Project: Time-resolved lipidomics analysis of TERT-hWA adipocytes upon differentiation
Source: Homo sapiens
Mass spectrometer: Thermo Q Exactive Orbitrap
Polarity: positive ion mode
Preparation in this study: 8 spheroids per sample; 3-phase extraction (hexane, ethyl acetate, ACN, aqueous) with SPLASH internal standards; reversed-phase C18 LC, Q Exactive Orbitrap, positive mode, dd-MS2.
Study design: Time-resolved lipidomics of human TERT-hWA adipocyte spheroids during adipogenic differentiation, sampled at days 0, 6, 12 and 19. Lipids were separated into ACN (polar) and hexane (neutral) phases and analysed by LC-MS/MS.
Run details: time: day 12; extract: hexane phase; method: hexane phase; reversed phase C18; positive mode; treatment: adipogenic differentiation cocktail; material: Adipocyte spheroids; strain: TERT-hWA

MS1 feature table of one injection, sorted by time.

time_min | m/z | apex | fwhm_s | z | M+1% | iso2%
11.44 | 255.0589 | 2.1e5 | 122 | - | - | -
11.44 | 643.4922 | 7.5e4 | 16 | - | - | -
11.44 | 796.6675 | 4.3e4 | 11 | - | - | -
11.44 | 256.8508 | 3.7e4 | 40 | - | - | -
11.44 | 468.8906 | 3.3e4 | 51 | - | - | -
11.49 | 788.5540 | 2.1e5 | 19 | 1 | 55 | -
11.49 | 816.5856 | 1.0e5 | 19 | 1 | 63 | -
11.49 | 809.4833 | 5.5e4 | 11 | - | - | -
11.49 | 569.4552 | 5.2e4 | 13 | - | - | -
11.49 | 775.6065 | 4.8e4 | 16 | - | - | -
11.49 | 663.4994 | 4.3e4 | 11 | - | - | -
11.49 | 529.4624 | 4.0e4 | 24 | - | - | -
11.53 | 372.0663 | 2.0e5 | 132 | - | - | -
11.53 | 767.5815 | 7.2e4 | 27 | 1 | 47 | -
11.53 | 762.6254 | 6.1e4 | 24 | - | - | -
11.53 | 572.8490 | 3.6e4 | 21 | - | - | -
11.53 | 567.4186 | 2.9e4 | 16 | - | - | -
11.53 | 283.9732 | 2.9e4 | 38 | - | - | -
11.58 | 793.5091 | 2.2e5 | 19 | 1 | 51 | 18
11.58 | 715.4729 | 2.1e5 | 11 | 1 | 60 | -
11.58 | 650.5365 | 2.0e5 | 16 | 1 | 45 | -
11.58 | 634.5414 | 1.8e5 | 16 | 1 | 48 | -
11.58 | 655.4925 | 1.6e5 | 16 | 1 | 39 | -
11.58 | 639.4969 | 1.3e5 | 13 | - | - | -
11.58 | 760.5310 | 1.3e5 | 11 | 1 | 54 | -
11.58 | 662.5725 | 1.1e5 | 11 | - | - | -
11.58 | 678.5678 | 7.1e4 | 19 | - | - | -
11.58 | 671.4643 | 5.7e4 | 11 | - | - | -
11.62 | 794.5714 | 8.5e4 | 11 | - | - | -
11.62 | 271.0330 | 7.0e4 | 62 | - | - | -
11.62 | 546.4892 | 5.7e4 | 29 | - | - | -
11.62 | 371.8850 | 3.3e4 | 32 | - | - | -
11.67 | 799.5277 | 9.8e4 | 11 | - | - | -
11.67 | 376.0602 | 7.4e4 | 186 | - | - | -
11.67 | 687.5178 | 4.2e4 | 13 | - | - | -
11.67 | 682.5617 | 3.9e4 | 11 | - | - | -
11.67 | 688.5212 | 3.8e4 | 30 | - | - | -
11.67 | 399.1783 | 3.7e4 | 54 | - | - | -
11.67 | 389.3461 | 3.2e4 | 32 | - | - | -
11.67 | 482.2884 | 3.0e4 | 29 | - | - | -
11.71 | 624.6408 | 2.5e5 | 19 | 1 | 46 | -
11.71 | 568.5784 | 1.8e5 | 19 | - | - | -
11.71 | 610.6247 | 1.7e5 | 19 | 1 | 44 | -
11.71 | 1096.0462 | 1.3e5 | 11 | - | - | -
11.71 | 537.4935 | 9.3e4 | 19 | - | - | -
11.71 | 596.6098 | 9.3e4 | 19 | 1 | 58 | -
11.71 | 676.5514 | 7.5e4 | 14 | - | - | -
11.71 | 559.4729 | 4.8e4 | 11 | - | - | -
11.71 | 476.9058 | 3.7e4 | 100 | - | - | -
11.75 | 670.5622 | 1.2e5 | 16 | - | - | -
11.75 | 701.5317 | 6.1e4 | 13 | - | - | -
11.75 | 454.2932 | 5.0e4 | 108 | - | - | -
11.75 | 499.9052 | 4.8e4 | 192 | - | - | -
11.75 | 269.0745 | 4.4e4 | 62 | - | - | -
11.75 | 300.2535 | 3.8e4 | 16 | - | - | -
11.75 | 409.2719 | 3.5e4 | 40 | - | - | -
11.75 | 283.1512 | 3.4e4 | 62 | - | - | -
11.75 | 287.1545 | 3.2e4 | 11 | - | - | -
11.75 | 301.1623 | 2.8e4 | 21 | - | - | -
11.80 | 675.5173 | 1.2e5 | 14 | - | - | -
11.80 | 696.5781 | 7.3e4 | 16 | - | - | -
11.80 | 702.5358 | 7.1e4 | 30 | - | - | -
11.80 | 698.5931 | 5.0e4 | 14 | - | - | -
11.80 | 436.8577 | 4.1e4 | 76 | - | - | -
11.80 | 631.8099 | 4.0e4 | 65 | - | - | -
11.80 | 305.2525 | 3.9e4 | 54 | - | - | -
11.80 | 290.1963 | 3.5e4 | 35 | - | - | -
11.80 | 563.3705 | 3.5e4 | 25 | - | - | -
11.85 | 637.4594 | 3.0e5 | 14 | 1 | 45 | -
11.85 | 712.2345 | 8.6e4 | 14 | - | - | -
11.85 | 644.4951 | 7.1e4 | 124 | - | - | -
11.85 | 532.5309 | 6.9e4 | 19 | - | - | -
11.85 | 280.2121 | 4.3e4 | 113 | - | - | -
11.85 | 329.2300 | 4.1e4 | 87 | - | - | -
11.85 | 359.8591 | 3.7e4 | 62 | - | - | -
11.85 | 906.8264 | 3.4e4 | 70 | - | - | -
11.85 | 284.9935 | 2.9e4 | 40 | - | - | -
11.89 | 638.5722 | 4.1e5 | 16 | 1 | 46 | -
11.89 | 639.4963 | 2.0e5 | 14 | - | - | -
11.89 | 683.4853 | 1.1e5 | 14 | - | - | -
11.89 | 339.2888 | 8.7e4 | 16 | - | - | -
11.89 | 638.5365 | 7.6e4 | 19 | - | - | -
11.89 | 659.5042 | 6.0e4 | 11 | - | - | -
11.89 | 731.5220 | 3.8e4 | 16 | - | - | -
11.89 | 391.1077 | 3.7e4 | 68 | - | - | -
11.89 | 342.3004 | 3.2e4 | 46 | - | - | -
11.94 | 634.5407 | 1.4e5 | 16 | - | - | -
11.94 | 665.5120 | 1.1e5 | 16 | - | - | -
11.94 | 334.3317 | 6.5e4 | 248 | - | - | -
11.94 | 272.2223 | 4.8e4 | 113 | - | - | -
11.94 | 557.4462 | 3.7e4 | 100 | - | - | -
11.94 | 381.3410 | 3.6e4 | 41 | - | - | -
11.98 | 372.1362 | 1.5e5 | 373 | - | - | -
11.98 | 726.4613 | 1.1e5 | 16 | - | - | -
11.98 | 770.6509 | 1.0e5 | 22 | 1 | 52 | -
11.98 | 393.2874 | 4.1e4 | 35 | - | - | -
11.98 | 278.2692 | 3.8e4 | 30 | - | - | -
12.03 | 313.2734 | 3.9e5 | 16 | - | - | -
12.03 | 657.4677 | 3.6e5 | 14 | 1 | 48 | -
12.03 | 311.2575 | 3.2e5 | 16 | - | - | -
12.03 | 567.4989 | 2.1e5 | 11 | - | - | -
12.03 | 464.3741 | 2.0e5 | 432 | - | - | -
12.03 | 633.4867 | 1.2e5 | 14 | - | - | -
12.03 | 647.4396 | 1.2e5 | 11 | - | - | -
12.03 | 725.4560 | 1.1e5 | 11 | - | - | -
12.03 | 979.7584 | 8.9e4 | 14 | 1 | 82 | -
12.03 | 474.4887 | 6.6e4 | 19 | - | - | -
12.03 | 742.6199 | 5.5e4 | 14 | - | - | -
12.03 | 801.6217 | 5.2e4 | 14 | - | - | -
12.03 | 711.5967 | 5.2e4 | 11 | - | - | -
12.03 | 288.2171 | 5.1e4 | 119 | - | - | -
12.03 | 352.2333 | 4.1e4 | 86 | - | - | -
12.03 | 480.3536 | 3.8e4 | 97 | - | - | -
12.03 | 286.2743 | 3.8e4 | 43 | - | - | -
12.07 | 717.3874 | 1.6e5 | 14 | 1 | 50 | -
12.07 | 579.4402 | 1.5e5 | 14 | 1 | 39 | -
12.07 | 715.4727 | 1.5e5 | 11 | 1 | 48 | -
12.07 | 754.6210 | 9.4e4 | 19 | - | - | -
12.07 | 285.2425 | 5.0e4 | 57 | - | - | -
12.07 | 378.3580 | 5.0e4 | 119 | - | - | -
12.07 | 448.2912 | 4.8e4 | 111 | - | - | -
12.07 | 312.2531 | 4.6e4 | 97 | - | - | -
12.07 | 348.9903 | 4.4e4 | 100 | - | - | -
12.07 | 269.1363 | 4.3e4 | 141 | - | - | -
12.07 | 422.2904 | 3.4e4 | 30 | - | - | -
12.07 | 421.8892 | 3.1e4 | 38 | - | - | -
12.07 | 283.1901 | 3.1e4 | 25 | - | - | -
12.12 | 744.1706 | 3.3e5 | 16 | 1 | 66 | 49
12.12 | 374.0633 | 1.9e5 | 130 | - | - | -
12.12 | 636.5572 | 1.4e5 | 22 | 1 | 42 | -
12.12 | 328.3212 | 4.2e4 | 35 | - | - | -
12.16 | 641.5126 | 1.4e5 | 22 | 1 | 44 | -
12.16 | 775.6068 | 1.2e5 | 22 | 1 | 49 | -
12.16 | 534.4893 | 9.2e4 | 11 | - | - | -
12.16 | 402.3582 | 4.1e4 | 94 | - | - | -
12.21 | 271.0330 | 5.1e4 | 41 | - | - | -
12.21 | 426.8423 | 4.1e4 | 24 | - | - | -
12.21 | 269.0746 | 3.6e4 | 13 | - | - | -
12.21 | 409.2720 | 3.2e4 | 11 | - | - | -
12.25 | 358.2507 | 2.3e5 | 194 | - | - | -
12.25 | 293.1733 | 4.1e4 | 33 | - | - | -
12.25 | 284.1861 | 3.6e4 | 97 | - | - | -
12.25 | 359.8591 | 3.4e4 | 22 | - | - | -
12.30 | 702.5675 | 7.9e4 | 11 | - | - | -
12.30 | 785.6261 | 6.9e4 | 38 | - | - | -
12.30 | 755.5804 | 5.2e4 | 30 | - | - | -
12.30 | 574.5412 | 4.6e4 | 11 | - | - | -
12.30 | 299.1468 | 4.4e4 | 113 | - | - | -
12.30 | 271.1154 | 4.2e4 | 97 | - | - | -
12.34 | 569.4340 | 3.6e5 | 11 | 1 | 36 | -
12.34 | 666.5311 | 3.4e5 | 13 | 1 | 44 | -
12.34 | 671.4865 | 2.9e5 | 13 | 1 | 40 | -
12.34 | 576.5358 | 2.5e5 | 16 | 1 | 47 | -
12.34 | 694.5626 | 1.6e5 | 13 | - | - | -
12.34 | 545.4573 | 8.9e4 | 11 | - | - | -
12.34 | 729.5636 | 8.7e4 | 30 | - | - | -
12.34 | 724.6083 | 8.4e4 | 57 | 1 | 48 | -
12.34 | 318.1911 | 4.5e4 | 119 | - | - | -
12.34 | 256.8507 | 4.3e4 | 43 | - | - | -
12.34 | 631.8098 | 4.0e4 | 13 | - | - | -
12.34 | 330.3005 | 3.6e4 | 103 | - | - | -
12.34 | 399.1785 | 3.4e4 | 30 | - | - | -
12.39 | 494.8305 | 3.8e4 | 16 | - | - | -
12.39 | 324.2374 | 3.5e4 | 24 | - | - | -
12.43 | 359.2541 | 5.7e4 | 122 | - | - | -
12.43 | 563.8222 | 5.0e4 | 43 | - | - | -
12.43 | 762.8199 | 4.2e4 | 100 | - | - | -
12.43 | 304.3000 | 3.8e4 | 19 | - | - | -
12.43 | 878.7402 | 3.7e4 | 27 | - | - | -
12.48 | 666.5667 | 3.0e5 | 16 | 1 | 45 | -
12.48 | 381.2995 | 2.4e5 | 13 | - | - | -
12.48 | 736.6448 | 2.0e5 | 11 | 1 | 41 | -
12.48 | 722.6294 | 1.3e5 | 11 | - | - | -
12.48 | 708.6133 | 1.3e5 | 13 | - | - | -
12.48 | 694.5981 | 1.1e5 | 13 | - | - | -
12.48 | 1047.7844 | 1.1e5 | 11 | - | - | -
12.48 | 504.8602 | 3.9e4 | 27 | - | - | -
12.48 | 368.8716 | 3.7e4 | 30 | - | - | -
12.52 | 551.5518 | 6.8e4 | 16 | - | - | -
12.52 | 750.6235 | 5.9e4 | 60 | - | - | -
12.52 | 450.3581 | 5.3e4 | 97 | - | - | -
12.52 | 400.9033 | 4.1e4 | 35 | - | - | -
12.57 | 605.4761 | 2.3e5 | 30 | - | - | -
12.57 | 785.5689 | 1.4e5 | 27 | 1 | 63 | -
12.57 | 699.4752 | 6.6e4 | 11 | - | - | -
12.57 | 350.9873 | 5.0e4 | 122 | - | - | -
12.57 | 251.1635 | 4.7e4 | 125 | - | - | -
12.57 | 380.2797 | 4.3e4 | 41 | - | - | -
12.57 | 881.6845 | 4.0e4 | 38 | - | - | -
12.57 | 290.1962 | 3.8e4 | 27 | - | - | -
12.61 | 633.6159 | 4.1e5 | 14 | 1 | 38 | -
12.61 | 609.5341 | 2.5e5 | 11 | - | - | -
12.61 | 570.5468 | 1.9e5 | 11 | - | - | -
12.61 | 792.6708 | 1.5e5 | 25 | 1 | 56 | -
12.61 | 299.2580 | 1.3e5 | 22 | - | - | -
12.61 | 678.5277 | 1.2e5 | 11 | - | - | -
12.61 | 710.6290 | 1.1e5 | 22 | 1 | 51 | -
12.61 | 668.5825 | 9.3e4 | 22 | - | - | -
12.61 | 521.4581 | 6.0e4 | 11 | - | - | -
12.61 | 876.7317 | 4.9e4 | 90 | - | - | -
